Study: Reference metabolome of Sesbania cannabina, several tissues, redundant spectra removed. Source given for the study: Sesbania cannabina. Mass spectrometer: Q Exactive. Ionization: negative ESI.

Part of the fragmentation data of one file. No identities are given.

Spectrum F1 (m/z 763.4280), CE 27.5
strong (>30%): 75.0075 763.4276
medium (5-30%): 57.0333 59.0126 71.0126 85.0283 113.0234
weak (<5%): 55.0176 72.9919 83.0127 87.0075 95.0125 99.0077 101.0233

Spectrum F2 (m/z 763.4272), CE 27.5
strong (>30%): 763.4280
medium (5-30%): 59.0125 71.0126 75.0075 85.0283 89.0232 99.0076 113.0233
weak (<5%): 68.9968 72.9918 83.0126 95.0127 101.0232 409.3480

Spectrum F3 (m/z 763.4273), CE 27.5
strong (>30%): 763.4273
medium (5-30%): 59.0125 71.0126 75.0074 85.0282 89.0232 99.0076 113.0234 455.3529 569.3845
weak (<5%): 57.0333 95.0126 453.3369 613.3768

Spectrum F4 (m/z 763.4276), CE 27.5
strong (>30%): 75.0075 763.4279
medium (5-30%): 57.0334 59.0126 71.0126 85.0283 113.0234
weak (<5%): 55.0176 72.9918 73.0281 83.0126 95.0127 99.0075 101.0231

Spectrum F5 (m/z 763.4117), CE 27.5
strong (>30%): 59.0125 71.0126 305.2477 397.1346 415.1447
medium (5-30%): 78.9579 87.0075 89.0232 101.0232 113.0232 235.0827 277.2173 306.2508 763.4203

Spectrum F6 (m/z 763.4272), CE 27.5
strong (>30%): 763.4274
medium (5-30%): 59.0125 71.0125 75.0075 85.0282 89.0233 99.0076 455.3519 613.3765
weak (<5%): 95.0127 101.0230 113.0233 453.3358 569.3855

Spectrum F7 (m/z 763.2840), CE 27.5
strong (>30%): 59.0125 94.0287 120.0809 134.0602 279.1138 530.1934 562.2197 687.2673
medium (5-30%): 138.0553 291.1141 531.1993 627.2455 669.2563 719.2947

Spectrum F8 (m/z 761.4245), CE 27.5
strong (>30%): 180.0660 551.2875 761.4245
medium (5-30%): 59.0125 111.0190 119.0493 129.1025 155.0817 163.0394 183.1383 301.1660 319.1300 685.2505 717.2798

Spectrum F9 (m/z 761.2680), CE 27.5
strong (>30%): 59.0125 319.1298 641.2617 685.2520
medium (5-30%): 134.0603 201.1028 229.0978 301.1187 581.2403 599.2497 625.2271 642.2651 686.2537 717.2774

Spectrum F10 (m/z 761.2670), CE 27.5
strong (>30%): 59.0125 134.0601 301.1196 319.1296 641.2615 685.2505
medium (5-30%): 201.1022 229.0981 255.1142 397.1395 416.1624 599.2509 623.2490 717.2767

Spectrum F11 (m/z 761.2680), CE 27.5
strong (>30%): 59.0126 134.0603 301.1186 319.1298 641.2620 685.2508 717.2770
medium (5-30%): 111.0441 120.0809 150.0552 229.0983 255.1138 416.1619 599.2527

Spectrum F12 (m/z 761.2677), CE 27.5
strong (>30%): 59.0126 134.0604 319.1298 416.1613 623.2477 641.2626 685.2505 717.2792
medium (5-30%): 255.1140 301.1190 430.1758 581.2419 599.2502 686.2571

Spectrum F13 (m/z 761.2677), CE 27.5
strong (>30%): 59.0126 134.0602 301.1179 416.1622 641.2623 685.2515
medium (5-30%): 150.0551 255.0663 255.1128 270.0895 319.1298 430.1786 599.2518 717.2794

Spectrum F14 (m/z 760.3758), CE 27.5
strong (>30%): 82.9529 83.0238 84.0079 84.9499 277.2173 397.1346
medium (5-30%): 59.0125 61.9869 71.0126 84.0191 85.0031 89.0231 101.0232 415.1472

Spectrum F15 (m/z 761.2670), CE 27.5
strong (>30%): 59.0126 134.0602 301.1192 319.1297 416.1634 641.2611 685.2523 717.2776
medium (5-30%): 110.0238 111.0441 120.0810 150.0552 180.0657 255.1140

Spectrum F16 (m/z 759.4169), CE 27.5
strong (>30%): 171.1018 309.2068
medium (5-30%): 59.0125 69.9974 197.1177 253.0938 291.1968
weak (<5%): 69.9933 71.0125 89.0231 101.0233 172.1051 235.0819 310.2094

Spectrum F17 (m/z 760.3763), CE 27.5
strong (>30%): 82.9529 83.0239 84.0079 84.9500 277.2173 397.1351
medium (5-30%): 59.0125 61.9871 71.0125 89.0231 101.0234 235.0820 415.1452 700.3320

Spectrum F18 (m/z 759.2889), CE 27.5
strong (>30%): 59.0126 80.9640 299.0442 759.2861
medium (5-30%): 71.0125 79.9560 94.9796 96.9589 116.9274 122.9751 152.9853 164.9853 169.1224 225.0069

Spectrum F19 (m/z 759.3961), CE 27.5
strong (>30%): 237.1130 277.2173
medium (5-30%): 59.0125 71.0126 78.9578 171.1020 175.1121 193.1230 219.1022 263.0926 278.2208 455.1913 481.1721 759.3986

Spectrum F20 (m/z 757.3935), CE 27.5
strong (>30%): 59.0124 78.9578 152.9942 166.8196 179.0401 217.9520 225.1138 277.2160 308.6675 424.2366 497.2803
medium (5-30%): 162.8807

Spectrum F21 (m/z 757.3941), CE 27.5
strong (>30%): 78.9577 277.2170 757.4028
medium (5-30%): 59.0125 75.0074 80.9642 88.9868 89.0232 152.9951 207.1021 225.1124 278.2191 295.2269 673.2335

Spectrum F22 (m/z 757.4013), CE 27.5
strong (>30%): 171.1019
medium (5-30%): 59.0125 209.1184 253.0928 289.1813 307.1914
weak (<5%): 71.0124 78.9579 113.0234 172.1056 191.1435 211.1335 235.0825 245.1907

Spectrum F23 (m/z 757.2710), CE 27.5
strong (>30%): 59.0125 71.0125 73.0282 101.0232 136.0156 151.0392 162.0314 177.0549
medium (5-30%): 83.0126 113.0233 131.0452 145.0285 195.0656 357.1352

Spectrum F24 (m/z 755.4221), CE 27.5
strong (>30%): 169.1226 277.2172
medium (5-30%): 59.0125 78.9577 171.1018 253.0921 278.2206 709.4141 727.4291 755.4220
weak (<5%): 61.9869 152.9950 235.0822 309.2061

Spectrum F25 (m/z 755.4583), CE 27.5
strong (>30%): 199.1333 277.2172
medium (5-30%): 59.0125 87.0075 235.0813 253.0925 278.2209
weak (<5%): 71.0125 78.9578 181.1223 200.1367 293.2118 459.3464 755.4528

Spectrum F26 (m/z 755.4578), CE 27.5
strong (>30%): 199.1333 277.2173
medium (5-30%): 59.0126 78.9577 87.0076 235.0824 253.0925 255.2321 278.2207
weak (<5%): 71.0124 88.0029 101.0234 200.1371 293.2121

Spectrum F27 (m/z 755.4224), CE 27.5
strong (>30%): 169.1225 277.2175
medium (5-30%): 59.0125 78.9578 171.1019 235.0829 253.0924 278.2209 405.2127 709.4164 727.4224 755.4255
weak (<5%): 152.9947 170.1260

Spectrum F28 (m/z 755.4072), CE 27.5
strong (>30%): 59.0125 71.0125 651.3957 669.4071
medium (5-30%): 73.0283 83.0125 85.0282 89.0230 101.0233 113.0234 507.3546 652.3989 670.4103 711.4137

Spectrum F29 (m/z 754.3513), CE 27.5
strong (>30%): 61.9871
weak (<5%): 145.0287

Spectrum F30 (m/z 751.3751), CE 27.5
strong (>30%): 59.0125 61.9870 71.0125 85.0282 101.0232 275.2014 293.2116 397.1342 415.1449
medium (5-30%): 73.0282 89.0232 96.9591 113.0234 235.1704

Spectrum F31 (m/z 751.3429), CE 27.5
strong (>30%): 96.9589
weak (<5%): 78.9578 79.9561 453.0938 691.3220

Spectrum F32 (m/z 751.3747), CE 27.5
strong (>30%): 75.0075
medium (5-30%): 397.1350
weak (<5%): 72.9918 277.2172 415.1465

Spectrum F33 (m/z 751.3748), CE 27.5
strong (>30%): 75.0075
weak (<5%): 72.9918 277.2175 397.1350

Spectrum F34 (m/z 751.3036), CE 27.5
strong (>30%): 59.0126 71.0126 113.0234 543.2801 561.2916
medium (5-30%): 85.0283 89.0232 101.0233 125.0232 161.0446 562.2959 579.3016 603.3012 621.3117

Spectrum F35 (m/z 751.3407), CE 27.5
strong (>30%): 59.0125
medium (5-30%): 71.0126 73.0283 85.0282 89.0231 101.0232 113.0234
weak (<5%): 83.0126 119.0337 125.0238 143.0346 161.0446 647.3713 649.3798

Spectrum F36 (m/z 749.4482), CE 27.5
strong (>30%): 749.4477
medium (5-30%): 59.0125 71.0125 75.0075 85.0282 89.0232 99.0076 113.0233
weak (<5%): 68.9969 83.0125 95.0126 101.0232 131.0340 439.3580

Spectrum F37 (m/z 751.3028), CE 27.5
strong (>30%): 59.0125 71.0126 561.2914
medium (5-30%): 73.0282 85.0283 89.0232 101.0232 113.0234 125.0233 543.2809 562.2942 579.3041 603.3037 621.3120

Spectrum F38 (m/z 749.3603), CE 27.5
strong (>30%): 291.1967 397.1351
medium (5-30%): 59.0125 61.9869 71.0126 73.0282 85.0283 89.0232 101.0234 113.0231 209.1171 292.2005 415.1462 689.3357

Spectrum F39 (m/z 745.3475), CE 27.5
strong (>30%): 96.9589
weak (<5%): 79.9561 647.3812

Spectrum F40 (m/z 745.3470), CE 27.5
strong (>30%): 96.9589
weak (<5%): 79.9561 647.3813

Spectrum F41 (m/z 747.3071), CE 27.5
strong (>30%): 96.9589 98.9547 116.9275
medium (5-30%): 98.9630 99.9246 115.9196 747.3054
weak (<5%): 79.9561 97.9582 729.2924

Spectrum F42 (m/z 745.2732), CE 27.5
strong (>30%): 59.0126 502.1986 546.1880 578.2148
medium (5-30%): 106.0650 122.0601 134.0601 180.0661 188.0712 295.1090 307.1092 442.1768 503.1997 547.1918

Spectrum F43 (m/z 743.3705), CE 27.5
strong (>30%): 88.9868
medium (5-30%): 60.9918 89.0232
weak (<5%): 87.0073 88.0028

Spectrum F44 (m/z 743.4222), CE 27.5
strong (>30%): 59.0126 171.1019 293.2117 743.4232
medium (5-30%): 61.9871 71.0126 169.1228 195.1381 215.1288 253.0936
weak (<5%): 101.0239 151.1118 211.1337 486.9614

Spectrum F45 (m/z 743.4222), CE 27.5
strong (>30%): 59.0126 171.1019 293.2117 743.4232
medium (5-30%): 61.9871 71.0126 169.1228 195.1381 215.1288 253.0936
weak (<5%): 101.0239 151.1118 211.1337 486.9614

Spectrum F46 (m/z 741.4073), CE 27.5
strong (>30%): 185.1177 741.4072
medium (5-30%): 59.0125 71.0125 101.0233 113.0232 169.1225 209.1179 211.1330 253.0925 277.2177 293.2126
weak (<5%): 57.0330 89.0232

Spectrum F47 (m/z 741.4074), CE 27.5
strong (>30%): 185.1177 741.4067
medium (5-30%): 59.0125 61.9870 71.0125 171.1023 195.1381 209.1181 211.1337 253.0926 293.2122
weak (<5%): 89.0230 101.0234 647.3793

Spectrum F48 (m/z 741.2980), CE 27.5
strong (>30%): 59.0125
medium (5-30%): 71.0126 85.0283 101.0233 113.0232 138.0187 161.0449 205.1228 269.1029
weak (<5%): 73.0281 89.0231 99.0075 269.0457 311.1133

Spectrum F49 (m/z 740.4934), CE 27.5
strong (>30%): 61.9870
medium (5-30%): 679.5027 680.5056
weak (<5%): 59.0125 83.0490

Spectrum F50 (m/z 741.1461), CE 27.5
strong (>30%): 121.0284 165.0184
medium (5-30%): 59.0125 209.1177 357.0616
weak (<5%): 61.9870 122.0321 166.0218 210.1208 211.1334 227.1286 293.2130 294.2153 741.1454

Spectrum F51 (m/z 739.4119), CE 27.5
strong (>30%): 59.0126 71.0125 101.0233 113.0232 635.4014 653.4117
medium (5-30%): 61.9870 73.0282 83.0125 85.0281 89.0232 636.3998 654.4155 695.4175

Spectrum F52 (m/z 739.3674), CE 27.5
strong (>30%): 71.0125 85.0283 113.0233 211.1334 309.2072 613.3756 695.3776
medium (5-30%): 59.0125 183.1385 197.1181 209.1176 291.1958 293.2123 455.3522

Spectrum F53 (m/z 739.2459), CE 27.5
strong (>30%): 59.0125 71.0126 73.0282 101.0233
medium (5-30%): 83.0126 85.0283 89.0232 113.0234 149.0446 160.0396 161.0445 284.0327
weak (<5%): 143.0339 255.0300

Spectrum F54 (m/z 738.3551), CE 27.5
strong (>30%): 61.9870

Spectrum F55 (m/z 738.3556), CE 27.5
strong (>30%): 61.9870

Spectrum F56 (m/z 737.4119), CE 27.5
strong (>30%): 197.1177 277.2172 737.4120
medium (5-30%): 59.0125 69.0333 71.0125 179.1069 278.2204
weak (<5%): 89.0233 101.0235 151.1124 161.0962 241.1081 253.0924

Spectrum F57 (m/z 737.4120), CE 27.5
strong (>30%): 183.1384 291.1967 737.4120
medium (5-30%): 59.0125 71.0126 165.1275 209.1182 227.1287 253.0927 463.2188
weak (<5%): 111.0804 184.1419 211.1334 235.0819

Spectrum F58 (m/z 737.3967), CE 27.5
strong (>30%): 59.0125 71.0126 89.0232 101.0233 113.0234 633.3861 651.3961
medium (5-30%): 69.9413 73.0282 85.0284 119.0338 161.0449 634.3905 652.3986

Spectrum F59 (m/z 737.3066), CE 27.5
strong (>30%): 80.9640 96.9589 737.3063
medium (5-30%): 59.0126 71.0126 78.9848 79.9561 94.9797 134.9748 148.9907 152.9856 164.9856 183.1386 225.0070

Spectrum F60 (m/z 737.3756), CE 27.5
strong (>30%): 88.9868
medium (5-30%): 60.9918 80.9639 647.3798
weak (<5%): 59.0124 71.0126 75.0074 79.9560 85.0282 113.0231 471.3481 648.3815 665.2848 677.4976
